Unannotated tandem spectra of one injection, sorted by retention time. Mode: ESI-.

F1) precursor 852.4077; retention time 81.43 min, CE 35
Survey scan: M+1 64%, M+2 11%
  808.6084=100
  306.2106=70
  809.3520=49
  547.2412=42
  745.1634=33
  810.0045=31
  522.3522=26
  839.3345=26
  455.1420=24
  509.4801=23

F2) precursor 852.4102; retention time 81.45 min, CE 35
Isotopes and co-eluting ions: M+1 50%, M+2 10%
  675.2311=100
  661.7454=48
  834.2330=46
  792.2291=42
  816.7363=37
  808.8099=36
  399.2269=36
  679.4714=30
  676.2581=26
  629.6660=25

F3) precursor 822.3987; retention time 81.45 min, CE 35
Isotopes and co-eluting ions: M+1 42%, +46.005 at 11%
  306.0305=100
  272.2059=22
  516.1440=17
  778.4847=16
  469.0656=15
  803.5981=15
  549.1403=14
  813.6122=13
  744.4772=10
  449.3179=10

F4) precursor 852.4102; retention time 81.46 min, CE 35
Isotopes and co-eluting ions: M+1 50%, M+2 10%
  809.5400=100
  306.0178=68
  351.8635=38
  698.2941=37
  835.8378=32
  808.4542=31
  704.3866=31
  733.3865=28
  609.4937=27
  790.9223=26

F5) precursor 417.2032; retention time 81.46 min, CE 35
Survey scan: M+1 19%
  373.2328=100
  399.3130=15
  290.1187=6
  385.3624=5
  340.8110=4
  330.8115=3
  387.7286=3

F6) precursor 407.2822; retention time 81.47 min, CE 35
  389.3529=100
  343.3568=11
  361.2443=7
  310.9786=3

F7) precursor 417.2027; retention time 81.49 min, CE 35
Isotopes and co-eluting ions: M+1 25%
  373.1335=100
  399.1949=19
  371.2223=16
  375.1261=8
  290.2473=7
  402.2253=6
  401.4536=5
  325.0237=5
  369.1532=4
  385.2252=3

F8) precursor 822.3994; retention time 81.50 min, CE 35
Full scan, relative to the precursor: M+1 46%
  306.1664=100
  254.0558=44
  272.1353=34
  694.0839=33
  515.5236=33
  485.1965=24
  532.4807=23
  777.3174=22
  689.6566=21
  775.3862=20

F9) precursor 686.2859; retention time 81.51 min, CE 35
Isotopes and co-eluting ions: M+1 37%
  600.4528=100
  357.2020=90
  358.1668=40
  599.3931=30
  643.4135=25
  279.3083=15
  339.3458=13
  655.1585=10
  444.0359=8
  641.8445=6

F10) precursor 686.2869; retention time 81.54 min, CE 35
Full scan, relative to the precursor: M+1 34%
  357.2225=100
  600.4124=75
  358.2805=34
  643.4744=22
  599.3226=19
  279.2780=11
  339.0371=11
  444.2529=7
  255.2323=5
  611.0252=5

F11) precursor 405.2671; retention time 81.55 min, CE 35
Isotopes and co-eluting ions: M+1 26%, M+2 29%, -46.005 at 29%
  359.2145=100
  387.3731=53
  341.3674=38
  361.2542=7
  373.1884=7
  287.1450=5

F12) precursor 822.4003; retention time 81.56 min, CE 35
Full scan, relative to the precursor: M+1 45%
  306.2886=100
  786.7847=74
  778.9231=71
  779.7739=55
  254.1495=50
  661.3994=48
  804.6765=45
  777.2355=43
  549.1539=43
  534.7429=28

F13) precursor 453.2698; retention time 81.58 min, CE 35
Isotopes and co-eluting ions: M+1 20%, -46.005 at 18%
  407.3552=100
  434.9419=5

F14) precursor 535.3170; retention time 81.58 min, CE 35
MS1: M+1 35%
  363.3859=100
  473.4575=80
  517.3538=30
  227.2404=18
  499.2481=15
  390.1064=12
  500.1599=11
  170.9551=10
  401.2866=9
  339.3442=9

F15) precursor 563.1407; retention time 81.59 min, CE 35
  269.1943=100
  431.1777=25
  311.2173=5
  413.1319=4

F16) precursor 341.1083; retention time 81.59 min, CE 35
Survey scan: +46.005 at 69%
  323.3632=100
  178.9015=50
  322.3886=36
  325.3234=24
  143.1014=17
  160.9276=15
  295.1321=13
  113.0322=11
  297.2170=10
  119.0326=10

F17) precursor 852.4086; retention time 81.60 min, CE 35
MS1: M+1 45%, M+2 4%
  808.3359=100
  812.0815=42
  818.5589=41
  810.3906=35
  581.2253=30
  735.9654=28
  836.7132=24
  305.9752=24
  574.9974=19
  703.9210=14

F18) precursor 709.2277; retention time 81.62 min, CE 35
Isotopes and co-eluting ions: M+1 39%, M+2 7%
  472.3738=100
  516.1807=87
  471.4923=57
  515.1974=28
  663.8467=22
  635.4994=8
  438.4276=7
  645.6420=5
  326.0301=5
  501.2729=5

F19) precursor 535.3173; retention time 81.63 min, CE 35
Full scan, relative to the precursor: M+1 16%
  363.3196=100
  473.4330=64
  491.5529=42
  499.5263=23
  390.3544=16
  240.1577=13
  279.7947=11
  517.6503=11
  227.0406=10
  501.1385=6

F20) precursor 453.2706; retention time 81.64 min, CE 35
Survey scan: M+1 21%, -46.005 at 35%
  407.4214=100
  408.9677=5
  435.1684=4

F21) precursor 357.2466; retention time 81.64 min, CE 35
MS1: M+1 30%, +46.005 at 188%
  339.3188=100
  323.3351=12
  341.3144=9
  285.3120=5
  201.0693=5
  297.3581=5
  312.9504=4
  215.1208=4
  243.1493=4
  299.3138=4

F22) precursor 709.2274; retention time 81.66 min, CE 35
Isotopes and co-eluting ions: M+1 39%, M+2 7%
  472.2720=100
  471.2137=89
  515.0536=73
  516.1224=68
  650.6675=4
  617.6740=3
  663.3745=3
  691.9149=3

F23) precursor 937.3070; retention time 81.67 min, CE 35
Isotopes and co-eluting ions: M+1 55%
  799.3582=100

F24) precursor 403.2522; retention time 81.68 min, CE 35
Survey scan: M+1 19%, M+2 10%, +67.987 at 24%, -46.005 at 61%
  357.2009=100
  339.2648=86
  359.2563=22
  387.3904=17
  384.7554=13
  374.2539=9
  317.1263=7
  315.7895=6
  360.1358=6
  135.0229=5

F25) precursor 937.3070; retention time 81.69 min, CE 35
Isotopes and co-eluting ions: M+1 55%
  800.3655=100
  799.3914=97
  661.6464=4
  662.5127=3

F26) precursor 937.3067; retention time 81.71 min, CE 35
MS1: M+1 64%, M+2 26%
  799.3282=100
  661.3441=5

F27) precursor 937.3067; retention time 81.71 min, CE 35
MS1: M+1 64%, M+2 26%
  799.2897=100
  800.4348=98
  661.3325=4

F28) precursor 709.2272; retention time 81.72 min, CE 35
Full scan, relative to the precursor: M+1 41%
  473.4232=100
  472.3622=58
  516.1542=54
  517.2874=32
  471.2820=26
  515.1840=18
  667.5316=12
  679.2641=11
  675.4795=7
  656.1223=6

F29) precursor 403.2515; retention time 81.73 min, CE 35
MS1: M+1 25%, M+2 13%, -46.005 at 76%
  357.2217=100
  339.3397=81
  385.2731=25
  359.3350=24
  387.4187=10
  371.2590=5
  250.8611=3
  367.2677=3

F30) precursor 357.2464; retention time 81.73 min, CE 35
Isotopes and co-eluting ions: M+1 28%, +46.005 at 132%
  339.3111=100
  323.3956=16
  341.2619=9
  243.2127=7
  285.3117=6
  329.4001=6
  257.2390=6
  271.2437=5
  287.2457=5
  313.3321=4

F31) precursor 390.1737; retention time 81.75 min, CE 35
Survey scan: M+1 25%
  300.2160=100
  372.3888=7
  371.3824=5

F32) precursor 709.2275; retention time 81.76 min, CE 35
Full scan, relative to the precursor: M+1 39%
  473.3028=100
  516.1161=96
  472.2455=95
  517.1349=81
  471.2767=64
  514.9866=24
  666.7485=21
  655.6417=10
  585.2713=7
  679.3574=7

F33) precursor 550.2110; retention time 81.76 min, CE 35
  388.2256=100
  506.1534=39
  473.9772=19
  374.2734=13
  219.8644=11
  356.3975=9
  454.2325=8
  201.8914=8
  532.2848=5
  513.8254=4

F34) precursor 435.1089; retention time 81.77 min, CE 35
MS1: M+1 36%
  417.1597=100
  407.2141=44
  420.2380=10

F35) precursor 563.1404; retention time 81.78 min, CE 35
  269.0710=100
  431.1760=13
  443.2337=5

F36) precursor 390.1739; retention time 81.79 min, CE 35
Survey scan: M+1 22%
  300.2127=100
  372.3571=5
  371.4324=4

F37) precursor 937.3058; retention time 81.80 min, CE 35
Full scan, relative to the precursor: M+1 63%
  801.2763=100
  800.1535=63
  662.4005=5
  663.3178=4
  661.5854=3

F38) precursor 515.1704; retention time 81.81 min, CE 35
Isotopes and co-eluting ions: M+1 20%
  471.3237=100
  483.4260=43
  456.3098=34
  226.9843=26
  193.0667=24
  498.2377=24
  496.5804=15
  300.2845=13
  399.2468=13
  361.2214=13

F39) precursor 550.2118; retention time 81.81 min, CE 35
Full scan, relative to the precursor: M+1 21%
  388.2532=100
  506.0665=41
  454.3712=15
  473.8511=13
  219.8203=13
  355.9922=12
  374.3726=9
  506.7376=6
  532.3584=6
  518.4512=5

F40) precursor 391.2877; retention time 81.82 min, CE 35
  301.2361=100
  345.1531=27
  373.3121=13
  300.1253=12

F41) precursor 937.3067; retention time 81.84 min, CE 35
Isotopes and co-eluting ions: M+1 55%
  800.3428=100
  801.3726=95
  799.4645=24
  663.2553=18
  662.2087=10

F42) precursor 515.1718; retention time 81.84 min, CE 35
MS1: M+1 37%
  470.8361=100
  471.4399=82
  193.1910=48
  496.5601=45
  497.2353=44
  353.1805=30
  361.0372=24
  469.5594=22
  407.1202=18
  452.2885=16

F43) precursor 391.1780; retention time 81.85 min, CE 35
  301.2128=100
  300.1868=36
  345.2773=15
  373.3459=5
  327.3365=4
  329.4040=3

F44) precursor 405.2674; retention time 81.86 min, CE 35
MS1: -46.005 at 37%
  359.1812=100
  387.2734=59
  341.3831=29
  361.1778=9
  373.3327=5
  273.0569=4
  241.1558=4
  374.7166=4
  369.9377=4

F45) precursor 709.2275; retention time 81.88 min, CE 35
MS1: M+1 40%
  471.2935=100
  515.1422=83

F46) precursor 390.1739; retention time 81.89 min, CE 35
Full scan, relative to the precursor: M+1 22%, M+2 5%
  301.3119=100
  300.2274=31
  345.1717=13
  373.3178=5

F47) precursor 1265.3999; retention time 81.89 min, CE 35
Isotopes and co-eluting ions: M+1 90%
  1127.4480=100
  1195.3181=17
  989.5039=10
  1126.0803=9
  953.1461=8
  1145.3263=8
  623.1835=7
  1101.3973=5
  876.6887=4
  1219.4418=4

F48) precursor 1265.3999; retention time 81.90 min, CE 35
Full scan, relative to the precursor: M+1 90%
  1127.3717=100
  1128.4958=18
  1106.0054=15
  797.3713=6
  989.2249=6
  771.4475=6
  1113.5676=5
  1101.4952=4
  1247.7006=4
  1145.3566=4

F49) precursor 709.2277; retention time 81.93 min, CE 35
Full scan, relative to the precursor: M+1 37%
  471.3708=100
  515.0676=76

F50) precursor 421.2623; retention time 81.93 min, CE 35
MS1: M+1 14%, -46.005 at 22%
  357.3228=100
  325.3971=55
  339.3801=31
  374.8141=29
  377.1997=21
  384.8751=10
  292.9613=7
  361.2902=5
  321.0652=5
  337.3914=5

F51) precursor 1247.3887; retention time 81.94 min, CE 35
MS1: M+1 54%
  935.2904=100
  1127.0667=60
  1108.9333=39
  1083.3474=27
  625.3136=26
  1055.5193=15
  1099.4714=14
  1109.7225=13
  989.2957=12
  963.2489=10

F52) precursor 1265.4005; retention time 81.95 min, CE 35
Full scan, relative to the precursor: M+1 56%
  1127.3446=100
  1145.1279=14
  815.2537=10
  1101.4030=7
  989.3124=6
  744.5300=4
  797.2310=3

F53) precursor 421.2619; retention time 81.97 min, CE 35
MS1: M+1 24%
  357.3152=100
  325.3351=45
  339.3644=42
  377.1232=23
  403.1829=22
  374.9429=15
  341.3938=10
  359.1769=10
  323.1085=9
  313.1177=6

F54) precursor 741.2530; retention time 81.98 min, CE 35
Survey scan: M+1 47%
  501.3000=100
  565.3735=40
  709.3699=20
  353.2564=17
  339.2131=14
  355.1802=14
  486.2467=13
  533.4361=12
  697.1293=11
  665.5266=10

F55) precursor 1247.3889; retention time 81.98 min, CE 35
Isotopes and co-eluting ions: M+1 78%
  935.2394=100
  1127.1350=69
  1109.2312=28
  1083.1040=24
  989.3492=11
  815.0639=9
  1099.1531=8
  963.0795=8
  945.2428=6
  1055.2102=6

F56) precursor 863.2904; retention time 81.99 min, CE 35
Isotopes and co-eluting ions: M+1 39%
  713.3630=100
  727.1088=3

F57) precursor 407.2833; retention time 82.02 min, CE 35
  389.3684=100
  343.3088=12
  361.2261=4

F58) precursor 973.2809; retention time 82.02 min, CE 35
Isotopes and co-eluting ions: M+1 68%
  912.7974=100
  808.3461=41
  910.3893=33
  572.4778=30
  885.2691=26
  799.1355=25
  926.8188=20
  580.7394=20
  373.2450=20
  615.4933=17

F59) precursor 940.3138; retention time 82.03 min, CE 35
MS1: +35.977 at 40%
  802.3456=100
  801.6161=67
  800.7107=21
  664.2991=9
  922.4459=8
  776.4488=7
  775.5320=7
  904.4443=6
  478.4019=5
  663.2958=5

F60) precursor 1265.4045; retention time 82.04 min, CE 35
  1127.3315=100
  1145.2397=28
  1128.4014=26
  1106.1353=17
  989.2703=13
  1101.2019=10
  797.4716=6
  953.1980=5
  814.9347=4
  1006.2277=4

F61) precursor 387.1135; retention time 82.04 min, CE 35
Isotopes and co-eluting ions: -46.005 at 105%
  341.1712=100
  371.2240=16
  369.4455=12
  368.4394=9
  343.3548=6
  327.2348=4
  316.3724=4
  303.2583=4
  351.2521=3

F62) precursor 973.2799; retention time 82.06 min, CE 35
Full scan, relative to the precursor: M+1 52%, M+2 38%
  929.3153=100
  920.7265=93
  624.5959=72
  721.3947=52
  717.5449=37
  926.8010=36
  925.2213=24
  341.2650=24
  940.7451=19
  910.6010=17

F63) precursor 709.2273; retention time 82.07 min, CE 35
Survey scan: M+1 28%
  535.3145=100
  355.1023=63
  503.3701=32
  667.2846=29
  472.1454=22
  471.4885=20
  516.1495=20
  521.2932=20
  517.1726=15
  481.4120=15

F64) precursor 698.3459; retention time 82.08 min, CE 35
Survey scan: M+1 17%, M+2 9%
  272.1489=100
  254.1707=73
  569.3945=42
  425.4538=31
  680.0368=30
  635.5193=15
  654.8069=14
  427.4779=9
  680.7575=8
  578.4766=8

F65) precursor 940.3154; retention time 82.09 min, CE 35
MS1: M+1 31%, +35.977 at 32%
  802.3716=100
  801.3399=88
  800.4223=35
  775.6002=4
  799.0958=3

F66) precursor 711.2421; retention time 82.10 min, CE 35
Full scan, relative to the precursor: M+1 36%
  535.3094=100
  667.2546=63
  355.1056=42
  503.2550=31
  689.3795=20
  521.4564=20
  472.3137=18
  341.1851=18
  627.0323=18
  311.3777=17

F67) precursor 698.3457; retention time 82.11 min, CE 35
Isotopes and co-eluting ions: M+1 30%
  272.1074=100
  680.3668=72
  254.1932=41
  425.3322=30
  569.5338=20
  210.2100=10
  482.7026=7
  610.5854=6
  546.1919=6
  659.9919=6

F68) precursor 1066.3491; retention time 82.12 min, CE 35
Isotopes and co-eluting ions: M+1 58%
  905.9440=100
  1006.3368=50
  809.5551=32
  1016.4431=17
  917.4265=13
  997.1765=12
  899.0902=11
  798.0596=10
  764.6127=9
  1039.1809=5

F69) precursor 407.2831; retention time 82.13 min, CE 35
  389.3578=100
  343.3927=11
  361.1455=4
  311.0949=4
  329.3264=3

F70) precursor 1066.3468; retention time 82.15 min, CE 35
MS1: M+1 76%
  905.9689=100
  773.8044=25
  1043.7063=19
  1051.1128=19
  883.2374=10
  549.5017=10
  872.7206=10
  1049.1095=10
  657.8307=8
  806.0134=8

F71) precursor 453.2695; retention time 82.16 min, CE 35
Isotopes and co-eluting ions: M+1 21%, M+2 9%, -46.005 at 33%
  407.4156=100
  255.2700=8
  435.1250=5

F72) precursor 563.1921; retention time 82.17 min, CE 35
  269.0771=100
  431.2064=18
  443.1985=6
  545.1709=4
  311.0914=4

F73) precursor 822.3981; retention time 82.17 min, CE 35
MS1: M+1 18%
  778.4056=100
  762.4645=53
  760.3790=51
  813.8166=48
  675.5523=44
  391.2226=41
  703.7134=41
  744.7031=40
  531.5875=37
  766.4001=32

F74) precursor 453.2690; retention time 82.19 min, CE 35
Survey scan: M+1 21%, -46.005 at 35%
  407.3681=100
  255.2413=22
  256.2832=7
  435.1161=6

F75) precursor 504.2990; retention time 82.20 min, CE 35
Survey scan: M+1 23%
  458.1936=100
  486.3305=98
  460.1471=83
  467.2082=56
  485.3130=55
  324.2521=48
  414.4930=44
  408.4334=44
  461.2610=43
  412.1639=41

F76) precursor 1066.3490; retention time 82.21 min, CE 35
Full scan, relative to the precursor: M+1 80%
  873.3604=100
  1003.8105=43
  1039.5659=43
  1063.4744=41
  736.2828=38
  907.2317=33
  1058.2319=33
  306.0774=29
  1049.2637=29
  979.4927=25

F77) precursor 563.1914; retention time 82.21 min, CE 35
  269.0754=100
  431.2133=21
  311.0498=6

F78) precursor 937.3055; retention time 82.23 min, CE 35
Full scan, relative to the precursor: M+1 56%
  799.2932=100

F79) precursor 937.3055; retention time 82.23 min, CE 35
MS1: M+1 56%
  799.2845=100
  800.2692=9

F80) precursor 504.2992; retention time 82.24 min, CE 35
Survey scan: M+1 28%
  458.2183=100
  468.5740=34
  324.3024=29
  460.1211=28
  485.5038=26
  426.3935=25
  448.4507=25
  436.1423=22
  187.1588=22
  405.7789=17

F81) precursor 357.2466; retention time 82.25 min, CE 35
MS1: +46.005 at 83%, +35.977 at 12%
  339.3035=100
  323.3094=18
  341.3133=9
  313.2986=6
  285.2555=5
  311.2050=4
  229.1761=3
  299.3442=3

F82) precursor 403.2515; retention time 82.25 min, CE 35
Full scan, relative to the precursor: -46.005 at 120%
  357.2053=100
  339.3629=93
  359.3081=35
  385.3670=30
  387.3684=28
  369.1117=11
  360.2444=8
  309.2029=7
  371.3508=7
  388.0343=6

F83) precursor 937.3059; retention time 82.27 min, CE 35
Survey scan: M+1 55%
  799.2821=100
  607.2585=4

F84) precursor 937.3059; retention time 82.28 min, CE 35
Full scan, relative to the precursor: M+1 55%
  799.3430=100
  800.3116=90
  607.1939=8
  608.1520=5
  625.4451=5

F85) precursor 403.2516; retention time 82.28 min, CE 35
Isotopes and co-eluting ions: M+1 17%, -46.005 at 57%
  357.2788=100
  339.3239=99
  385.2438=51
  359.4118=37
  387.4305=20
  273.3275=7
  381.9896=5
  233.1022=4
  150.9297=4
  309.3567=4

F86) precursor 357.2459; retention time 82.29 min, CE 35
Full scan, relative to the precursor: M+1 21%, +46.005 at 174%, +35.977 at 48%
  339.2538=100
  323.3616=16
  341.2897=8
  243.2304=6
  285.2353=5
  257.1255=4
  271.2063=4
  215.0903=3
  299.3445=3
  311.2315=3

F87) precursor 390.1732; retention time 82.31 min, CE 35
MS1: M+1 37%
  300.1968=100
  372.3611=25
  371.2827=22
  373.4350=6
  374.3776=3

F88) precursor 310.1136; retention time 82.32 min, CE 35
  128.0524=100
  291.2867=29
  292.2747=8
  193.1286=3
  266.1341=3
  265.1722=3

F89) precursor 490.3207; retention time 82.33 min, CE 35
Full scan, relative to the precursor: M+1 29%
  444.3103=100
  279.2548=85
  454.1998=73
  446.1424=30
  467.0916=20
  472.1841=17
  473.5122=17
  342.1708=15
  400.0573=15
  457.9270=14

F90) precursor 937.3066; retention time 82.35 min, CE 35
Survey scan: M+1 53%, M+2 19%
  801.3056=100
  800.3138=70
  608.1786=20
  625.3912=12
  799.2596=10
  607.2064=10
  609.1888=9
  488.1566=8
  626.4258=7
  624.4006=5

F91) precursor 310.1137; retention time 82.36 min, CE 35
  127.9612=100
  291.3404=27
  265.1760=9
  292.3206=8
  155.1229=4
  193.1908=4
  266.0665=4
  182.9613=3

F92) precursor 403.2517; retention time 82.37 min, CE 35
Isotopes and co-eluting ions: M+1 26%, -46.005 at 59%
  359.1983=100
  387.3149=97
  341.3662=31
  361.1328=14
  389.1882=9
  358.3895=8
  253.1421=5

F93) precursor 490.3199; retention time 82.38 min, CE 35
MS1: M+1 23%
  454.1800=100
  279.2272=58
  472.4901=49
  444.0176=32
  445.1668=31
  446.0063=30
  260.8017=16
  428.2639=15
  368.3243=14
  390.8850=11

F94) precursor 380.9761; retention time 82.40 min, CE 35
  363.2126=100
  337.3306=75
  362.3949=74
  118.8906=61
  169.0225=58
  336.2352=49
  313.3339=37
  352.6785=36
  347.3897=34
  266.9518=33

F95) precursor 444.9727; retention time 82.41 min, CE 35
  381.0311=100
  401.1408=3

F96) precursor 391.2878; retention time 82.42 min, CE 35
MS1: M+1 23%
  345.2415=100
  373.3121=93
  301.2894=61
  327.3694=29
  347.2814=15
  300.2464=9
  374.4476=8
  375.3177=6
  355.3190=6
  329.2724=5

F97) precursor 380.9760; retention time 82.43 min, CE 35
  230.9189=100
  363.3943=64
  336.3637=57
  362.3882=52
  118.9239=46
  169.0286=41
  335.4164=35
  337.3915=21
  321.2283=18
  334.3725=16

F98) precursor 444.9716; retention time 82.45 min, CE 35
  381.0423=100

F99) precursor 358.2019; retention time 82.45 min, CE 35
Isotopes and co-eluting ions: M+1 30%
  314.2515=100
  339.2767=21
  340.2969=13
  233.2471=6
  231.2497=4
  323.2950=3

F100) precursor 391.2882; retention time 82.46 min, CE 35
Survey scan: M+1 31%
  345.2121=100
  373.4204=48
  301.2733=42
  347.1839=23
  327.2097=19
  372.7933=12
  375.3463=8
  299.9797=6
  362.9901=5
  371.3235=5

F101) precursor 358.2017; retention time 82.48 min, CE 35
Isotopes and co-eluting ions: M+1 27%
  314.3293=100
  339.2932=24
  340.3238=13
  272.2295=5
  323.2096=5
  233.2695=5
  231.2339=3

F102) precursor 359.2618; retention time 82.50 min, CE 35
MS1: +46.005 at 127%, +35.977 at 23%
  341.2829=100
  315.3106=33
  314.3661=9
  343.2970=5

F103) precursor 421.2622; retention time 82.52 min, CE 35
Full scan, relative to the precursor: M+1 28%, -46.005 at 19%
  357.3749=100
  403.3906=85
  325.3636=65
  375.0544=47
  339.3895=40
  341.3575=20
  275.2690=10
  389.4549=10
  229.1456=8
  283.0653=7

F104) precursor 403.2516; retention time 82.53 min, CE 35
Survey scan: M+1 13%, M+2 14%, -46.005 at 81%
  359.2928=100
  387.3437=98
  341.3916=46
  361.3171=11
  389.4068=11
  373.3920=8
  369.3644=6
  362.2113=4
  311.9344=4
  277.0659=4

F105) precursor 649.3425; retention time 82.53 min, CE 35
  605.2782=100
  603.2947=38
  565.3932=10
  631.2649=8
  505.6861=4

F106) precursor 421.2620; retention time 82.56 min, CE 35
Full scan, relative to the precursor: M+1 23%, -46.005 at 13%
  357.3801=100
  403.3642=63
  339.3705=38
  375.1515=30
  317.0179=14
  365.3155=9
  359.0993=9
  305.2172=8
  389.3243=6
  329.2155=5

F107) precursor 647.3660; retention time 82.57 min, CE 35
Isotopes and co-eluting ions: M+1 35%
  504.4183=100
  600.9467=6
  628.9810=4
  563.2980=4
  587.2890=4
  632.4877=4
  408.3506=3
  585.7134=3

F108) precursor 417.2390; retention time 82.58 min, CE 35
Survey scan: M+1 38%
  371.3245=100
  373.3262=64
  399.2765=48
  385.2376=15
  357.3358=12
  336.2159=12
  389.0979=9
  400.4230=8
  402.7334=7
  332.7214=5

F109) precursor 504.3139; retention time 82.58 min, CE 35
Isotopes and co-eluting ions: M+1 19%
  279.2301=100

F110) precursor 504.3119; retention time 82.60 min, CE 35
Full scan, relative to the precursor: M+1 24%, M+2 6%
  279.2538=100

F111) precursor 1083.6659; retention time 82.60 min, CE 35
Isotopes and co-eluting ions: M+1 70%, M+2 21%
  1066.2297=100
  563.2924=72
  817.7534=70
  892.4441=62
  771.6276=51
  1033.8696=49
  750.5303=43
  564.3273=33
  473.2733=22
  945.0306=18

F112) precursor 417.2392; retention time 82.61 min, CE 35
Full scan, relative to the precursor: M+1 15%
  371.3318=100
  373.2804=46
  399.2609=40
  401.2946=10
  400.2533=6
  325.3077=5
  385.4141=4
  304.2036=4
  313.2838=4

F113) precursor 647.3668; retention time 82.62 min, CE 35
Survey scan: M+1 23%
  504.3585=100
  279.3070=13

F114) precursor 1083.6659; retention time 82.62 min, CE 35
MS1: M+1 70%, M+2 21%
  486.1156=100
  793.3336=93
  826.4849=75
  914.4104=41
  906.2284=35
  648.8311=32
  890.7169=27
  1066.5211=24
  994.5085=21
  753.7128=19

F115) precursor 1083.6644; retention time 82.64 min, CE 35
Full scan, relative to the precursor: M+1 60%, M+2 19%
  600.5427=100
  920.6188=92
  628.9775=74
  1039.5486=53
  810.6661=46
  563.1479=21
  757.5106=19
  963.0923=14

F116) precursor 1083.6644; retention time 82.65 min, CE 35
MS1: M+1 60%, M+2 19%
  955.7820=100
  937.2000=34
  651.3872=25
  921.4032=15
  1066.3745=13
  963.4551=12
  984.1532=11
  588.2911=8
  753.7263=8
  826.2987=4

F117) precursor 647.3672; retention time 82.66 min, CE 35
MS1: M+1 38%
  505.4285=100
  504.2849=93
  564.2649=91
  602.3791=15
  279.2125=9
  280.1786=9
  464.4230=8
  587.7556=6
  629.6188=4
  494.4177=4

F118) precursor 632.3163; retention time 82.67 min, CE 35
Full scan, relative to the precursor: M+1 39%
  446.7881=100
  612.0974=73
  279.1942=70
  564.2753=59
  613.5605=57
  420.1354=41
  616.5201=41
  435.3642=37
  560.4171=36
  572.0956=33

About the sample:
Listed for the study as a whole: Petroselinum crispum, blank sample
Instrument: LTQ-FT (Thermo Fisher Scientific)
Sample: cultivar: Paramount; tissue: root; treatment: cultivation shelf grown; organism: Petroselinum crispum
Project: LC-MS analysis of parsley
